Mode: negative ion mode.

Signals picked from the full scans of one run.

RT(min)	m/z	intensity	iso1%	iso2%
16.65	887.709	8.1e0	-	-
16.65	168.995	6.1e0	-	-
16.67	184.866	1.6e1	-	-
16.67	655.462	1.4e1	-	-
16.68	125.932	1.8e1	-	-
16.68	789.235	1.0e1	-	-
16.68	692.543	9.1e0	-	-
16.68	925.240	2.9e1	-	-
16.68	915.703	1.0e1	-	-
16.68	283.796	5.1e0	-	-
16.69	573.452	2.3e1	-	-
16.69	653.498	1.2e1	-	-
16.69	468.341	1.2e1	-	-
16.70	485.295	2.2e1	-	-
16.71	763.565	8.1e0	-	-
16.72	901.671	2.3e1	-	-
16.72	760.627	1.4e1	-	-
16.73	481.337	2.4e1	-	-
16.73	293.183	2.1e1	-	-
16.73	643.419	7.1e0	-	-
16.74	573.435	2.2e1	-	-
16.74	437.336	1.2e1	-	-
16.75	697.510	1.6e1	-	-
16.75	233.157	1.2e1	-	-
16.76	572.446	3.3e1	-	-
16.76	453.339	1.4e1	-	-
16.76	236.823	1.0e1	-	-
16.77	234.825	3.6e1	-	-
16.77	114.934	1.2e1	-	-
16.78	902.681	2.7e1	-	-
16.78	760.640	1.4e1	-	-
16.78	682.544	1.1e1	-	-
16.79	486.286	1.4e1	-	-
16.79	265.157	1.3e1	-	-
16.79	918.675	8.4e0	-	-
16.80	113.928	4.5e1	-	-
16.80	713.478	2.1e1	-	-
16.80	160.855	7.5e0	-	-
16.81	925.237	3.1e1	-	-
16.81	465.349	3.1e1	-	-
16.81	671.506	1.8e1	-	-
16.81	185.871	7.1e0	-	-
16.82	679.404	5.1e0	-	-
16.83	197.813	1.6e1	-	-
16.83	670.498	1.5e1	-	-
16.83	723.569	1.1e1	-	-
16.84	683.507	4.1e1	-	-
16.84	132.995	1.0e1	-	-
16.84	496.324	8.1e0	-	-
16.84	642.481	6.1e0	-	-
16.84	714.187	1.8e1	-	-
16.85	283.272	1.1e1	-	-
16.85	145.926	9.1e0	-	-
16.85	875.691	5.1e0	-	-
16.86	667.524	1.3e1	-	-
16.88	795.622	1.7e1	-	-
16.88	726.574	5.1e0	-	-
16.89	759.635	2.6e1	-	-
16.89	669.513	2.3e1	-	-
16.89	339.209	1.3e1	-	-
16.89	499.360	7.1e0	-	-
16.90	117.928	4.4e1	-	-
16.90	113.926	3.4e1	-	-
16.90	481.343	2.8e1	-	-
16.90	760.625	1.7e1	-	-
16.91	160.849	6.1e0	-	-
16.92	234.825	3.3e1	-	-
16.92	925.243	3.2e1	-	-
16.92	118.931	9.1e0	-	-
16.92	725.536	8.8e0	-	-
16.93	125.930	1.5e1	-	-
16.93	339.201	1.1e1	-	-
16.93	765.561	7.1e0	-	-
16.93	821.705	4.1e0	-	-
16.94	577.458	1.7e1	-	-
16.95	114.936	1.3e1	-	-
16.95	201.859	2.7e1	-	-
16.95	713.509	2.1e1	49	-
16.95	692.540	1.4e1	-	-
16.95	670.537	6.4e0	-	-
16.96	1002.266	7.1e0	-	-
16.98	325.191	2.8e1	-	-
16.98	681.416	1.9e1	-	-
16.98	102.934	1.2e1	-	-
16.99	572.432	2.8e1	-	-
16.99	407.273	1.6e1	-	-
16.99	757.428	8.1e0	-	-
17.00	571.381	1.6e1	-	-
17.00	611.465	8.6e0	-	-
17.01	485.291	3.0e1	-	-
17.01	691.546	2.6e1	-	-
17.01	796.581	1.0e1	-	-
17.01	120.901	8.9e0	-	-
17.01	543.435	5.3e0	-	-
17.01	1001.297	1.3e1	-	-
17.01	486.308	1.2e1	-	-
17.01	797.613	8.1e0	-	-
17.01	457.311	7.1e0	-	-
17.02	438.351	2.5e1	-	-
17.02	293.184	2.0e1	-	-
17.02	681.521	2.0e1	-	-
17.02	160.846	1.3e1	-	-
17.03	118.903	3.5e1	-	-
17.03	132.905	2.4e1	-	-
17.03	541.439	2.2e1	-	-
17.03	197.813	2.2e1	-	-
17.03	859.603	1.6e1	-	-
17.03	132.872	1.6e1	-	-
17.04	406.276	3.2e1	-	-
17.04	684.521	1.6e1	-	-
17.04	114.937	1.1e1	-	-
17.04	822.620	1.0e1	-	-
17.04	123.909	9.8e0	-	-
17.04	717.595	6.1e0	-	-
17.05	612.428	1.6e1	-	-
17.06	220.826	2.7e1	-	-
17.06	653.469	1.2e1	-	-
17.06	613.450	1.2e1	-	-
17.06	671.504	1.0e1	-	-
17.07	216.854	2.3e1	-	-
17.07	760.628	1.8e1	-	-
17.07	150.894	1.6e1	-	-
17.08	701.502	9.1e0	-	-
17.08	349.209	7.1e0	-	-
17.09	807.642	3.2e1	-	-
17.09	700.514	2.2e1	-	-
17.09	125.931	1.7e1	-	-
17.09	710.564	1.1e1	-	-
17.09	832.615	6.0e0	-	-
17.10	925.240	2.7e1	-	-
17.10	691.551	2.3e1	-	-
17.10	102.938	1.6e1	-	-
17.10	668.510	1.2e1	-	-
17.11	118.932	1.2e1	-	-
17.11	765.646	7.5e0	-	-
17.11	139.944	7.5e0	-	-
17.11	821.502	6.1e0	-	-
17.12	637.166	1.7e1	-	-
17.12	909.548	1.3e1	-	-
17.12	509.349	9.9e0	-	-
17.12	232.831	8.1e0	-	-
17.12	803.422	6.1e0	-	-
17.12	709.572	2.5e1	-	-
17.12	453.339	8.1e0	-	-
17.13	182.997	1.6e1	-	-
17.13	789.222	1.6e1	-	-
17.13	153.870	5.8e0	-	-
17.15	263.171	2.9e1	-	-
17.15	572.433	2.7e1	-	-
17.15	168.987	5.1e0	-	-
17.16	981.592	1.8e1	-	-
17.16	425.124	5.1e0	-	-
17.17	759.622	3.3e1	-	-
17.17	723.569	8.1e0	-	-
17.17	132.986	8.1e0	-	-
17.17	152.887	7.1e0	-	-
17.18	137.893	2.0e1	-	-
17.18	102.935	1.8e1	-	-
17.19	299.265	6.1e0	-	-
17.20	132.901	2.5e1	-	-
17.20	132.870	1.1e1	-	-
17.20	120.900	1.1e1	-	-
17.20	457.325	9.1e0	-	-
17.20	696.539	8.0e0	-	-
17.21	220.829	2.3e1	-	-
17.21	645.541	1.3e1	-	-
17.21	1119.815	1.1e1	-	-
17.21	233.155	8.6e0	-	-
17.22	467.336	2.7e1	-	-
17.23	721.542	1.0e1	-	-
17.23	599.394	1.0e1	-	-
17.23	138.896	9.1e0	-	-
17.23	263.172	2.9e1	-	-
17.23	264.171	1.1e1	-	-
17.23	672.562	8.1e0	-	-
17.24	145.925	1.0e1	-	-
17.25	691.541	3.2e1	-	-
17.25	654.508	8.1e0	-	-
17.25	1001.271	6.3e0	-	-
17.26	807.631	3.4e1	-	-
17.26	683.516	3.2e1	-	-
17.26	195.817	1.7e1	-	-
17.26	125.929	1.6e1	-	-
17.26	693.558	1.0e1	-	-
17.27	114.933	1.2e1	-	-
17.28	197.857	1.4e1	-	-
17.28	505.364	6.1e0	-	-
17.28	325.189	3.0e1	-	-
17.28	473.282	2.0e1	-	-
17.29	222.846	1.6e1	-	-
17.29	796.626	1.2e1	-	-
17.29	718.984	8.0e0	-	-
17.30	222.838	1.8e1	-	-
17.30	761.635	1.5e1	-	-
17.32	695.541	2.0e1	-	-
17.32	102.936	1.6e1	-	-
17.32	132.867	1.3e1	-	-
17.33	1179.885	1.0e1	-	-
17.33	821.549	8.1e0	-	-
17.34	137.895	1.7e1	-	-
17.34	527.443	1.3e1	-	-
17.34	395.256	9.1e0	-	-
17.34	691.527	3.0e1	-	-
17.34	700.511	2.5e1	-	-
17.35	326.192	6.1e0	-	-
17.36	479.352	3.2e1	-	-
17.36	789.235	1.7e1	-	-
17.36	219.832	1.3e1	-	-
17.36	139.949	1.3e1	-	-
17.36	917.702	1.1e1	-	-
17.36	152.886	6.1e0	-	-
17.37	713.507	1.4e1	-	-
17.38	684.510	2.0e1	-	-
17.39	113.926	4.1e1	-	-
17.39	236.825	2.7e1	-	-
17.39	723.578	1.5e1	-	-
17.39	541.414	9.0e0	-	-
17.39	683.520	4.1e1	-	-
17.39	681.533	4.0e1	-	-
17.39	118.902	3.4e1	-	-
17.39	925.245	2.7e1	-	-
17.39	132.902	2.4e1	-	-
17.40	452.351	2.7e1	-	-
17.40	763.569	1.7e1	-	-
17.40	473.272	1.3e1	-	-
17.40	162.845	1.1e1	-	-
17.40	717.599	7.5e0	-	-
17.40	132.932	6.1e0	-	-
17.41	642.481	7.1e0	-	-
17.41	312.844	7.1e0	-	-
17.42	759.632	3.3e1	-	-
17.42	293.182	1.7e1	-	-
17.43	699.510	4.6e1	-	-
17.43	220.827	2.0e1	-	-
17.43	641.498	1.9e1	-	-
17.43	505.339	1.6e1	-	-
17.43	637.149	1.0e1	-	-
17.44	684.511	2.1e1	-	-
17.44	643.454	1.7e1	-	-
17.44	425.101	1.0e1	-	-
17.44	902.646	8.1e0	-	-
17.45	218.832	4.4e1	-	-
17.45	485.286	4.0e1	-	-
17.45	917.676	1.9e1	-	-
17.45	160.841	1.7e1	-	-
17.45	568.969	6.1e0	-	-
17.45	845.607	5.6e0	-	-
17.45	807.629	3.0e1	-	-
17.45	759.615	2.7e1	-	-
17.45	926.259	2.1e1	-	-
17.45	817.571	1.0e1	-	-
17.45	199.804	9.9e0	-	-
17.45	751.629	9.5e0	-	-
17.46	713.198	2.5e1	-	-
17.46	407.268	1.6e1	-	-
17.46	655.503	7.1e0	-	-
17.47	760.622	2.3e1	-	-
17.47	773.537	2.1e1	-	-
17.47	325.182	1.9e1	-	-
17.47	789.227	7.1e0	-	-
17.48	222.847	1.9e1	-	-
17.48	711.534	1.8e1	-	-
17.48	653.492	1.5e1	-	-
17.48	197.863	1.0e1	-	-
17.49	573.442	1.5e1	-	-
17.49	237.819	9.1e0	-	-
17.49	178.841	8.1e0	-	-
17.50	917.691	1.8e1	-	-
17.50	764.586	8.1e0	-	-
17.50	755.495	7.1e0	-	-
17.50	312.848	5.1e0	-	-
17.51	135.897	3.8e1	-	-
17.52	572.448	2.5e1	-	-
17.52	916.666	2.2e1	-	-
17.52	713.538	1.8e1	-	-
17.52	495.446	7.9e0	-	-
17.53	741.516	1.7e1	-	-
17.53	653.510	1.5e1	-	-
17.53	302.818	9.1e0	-	-
17.53	724.546	8.1e0	-	-
17.54	697.518	3.2e1	-	-
17.54	195.816	1.2e1	-	-
17.54	573.197	1.1e1	-	-
17.55	695.561	3.7e1	-	-
17.55	201.862	3.2e1	-	-
17.55	885.674	2.8e1	-	-
17.55	667.516	2.4e1	-	-
17.55	263.171	2.4e1	-	-
17.55	681.525	1.7e1	-	-
17.55	150.890	1.5e1	-	-
17.56	481.345	3.2e1	-	-
17.56	397.337	1.9e1	-	-
17.56	1001.259	1.5e1	-	-
17.57	325.184	1.8e1	-	-
17.57	887.659	1.8e1	-	-
17.57	479.354	1.7e1	-	-
17.57	693.552	1.4e1	-	-
17.58	691.527	2.9e1	-	-
17.58	340.213	7.1e0	-	-
17.59	134.865	4.6e1	-	-
17.59	221.807	3.5e1	-	-
17.59	339.200	2.2e1	-	-
17.60	216.838	3.4e1	-	-
17.60	225.800	3.3e1	-	-
17.60	213.825	1.2e1	-	-
17.61	685.529	4.1e1	55	-
17.61	887.683	1.9e1	-	-
17.61	178.849	1.0e1	-	-
17.61	533.356	7.5e0	-	-
17.62	125.930	3.0e1	-	-
17.62	203.862	1.2e1	-	-
17.62	132.993	1.0e1	-	-
17.63	160.921	7.1e0	-	-
17.64	693.533	1.5e1	-	-
17.64	789.218	9.4e0	-	-
17.65	681.521	1.4e1	-	-
17.65	223.033	1.1e1	-	-
17.65	718.940	6.6e0	-	-
17.66	201.863	2.1e1	-	-
17.66	102.957	9.4e0	-	-
17.67	196.872	1.1e1	-	-
17.68	102.934	1.6e1	-	-
17.68	292.779	9.6e0	-	-
17.68	197.857	7.7e0	-	-
17.69	216.833	9.4e0	-	-
17.70	915.689	2.4e1	-	-
17.70	421.245	8.1e0	-	-
17.71	705.403	6.6e0	-	-
17.72	719.481	4.5e1	-	-
17.72	184.870	1.5e1	-	-
17.72	481.341	2.8e1	-	-
17.73	451.331	4.5e1	-	-
17.73	150.892	1.6e1	-	-
17.73	222.844	1.4e1	-	-
17.73	667.519	1.3e1	-	-
17.73	118.930	1.2e1	-	-
17.74	902.689	2.0e1	-	-
17.74	102.959	1.0e1	-	-
17.74	120.899	9.1e0	-	-
17.75	614.422	1.5e1	-	-
17.76	807.639	3.8e1	-	-
17.77	723.578	2.1e1	-	-
17.77	691.564	1.9e1	-	-
17.78	481.334	2.9e1	-	-
17.84	122.897	2.7e1	-	-
17.85	117.931	4.5e1	-	-
17.86	190.836	3.7e1	-	-
17.86	177.848	2.8e1	-	-
17.87	163.849	4.2e1	-	-
17.88	216.861	1.7e1	-	-
17.89	258.802	1.8e1	-	-
17.90	277.777	4.5e1	-	-
17.90	179.844	4.3e1	-	-
17.91	129.870	3.4e1	-	-
17.91	157.865	2.9e1	-	-
17.91	275.837	2.6e1	-	-
17.91	165.845	2.0e1	-	-
17.91	528.705	1.6e1	-	-
17.92	172.871	4.3e1	-	-
17.92	208.838	4.2e1	-	-
17.92	159.863	2.1e1	-	-
17.92	369.759	2.1e1	-	-
17.92	124.890	1.4e1	-	-
17.92	398.745	1.3e1	-	-
17.93	112.986	4.4e1	-	-
17.93	443.765	2.3e1	-	-
17.93	280.776	1.8e1	-	-
17.94	100.930	3.3e1	-	-
17.94	252.834	3.2e1	-	-
17.94	299.817	2.6e1	-	-
17.94	287.809	3.1e1	-	-
17.94	346.800	2.1e1	-	-
17.94	655.683	1.3e1	-	-
17.95	145.933	4.6e1	-	-
17.95	326.835	3.7e1	-	-
17.95	687.653	3.6e1	-	-
17.95	644.627	2.9e1	-	-
17.95	572.698	2.3e1	-	-
17.95	132.870	1.5e1	-	-
17.96	103.920	3.6e1	-	-
17.96	515.699	3.0e1	-	-
17.97	537.718	3.1e1	-	-
17.97	163.846	2.8e1	-	-
17.97	138.911	2.6e1	-	-
17.97	749.560	2.0e1	-	-
17.98	137.009	4.2e1	-	-
17.98	420.787	3.2e1	-	-
17.98	605.683	2.7e1	-	-
17.98	638.650	2.7e1	-	-
17.98	496.722	2.6e1	-	-
17.98	459.771	2.0e1	-	-
17.98	786.566	1.6e1	-	-
17.99	560.686	3.2e1	-	-
17.99	566.725	2.6e1	-	-
17.99	376.807	2.5e1	-	-
17.99	788.589	2.1e1	-	-
17.99	675.603	1.4e1	-	-
18.00	467.784	3.0e1	-	-
18.00	539.723	2.4e1	-	-
18.00	625.655	2.1e1	-	-
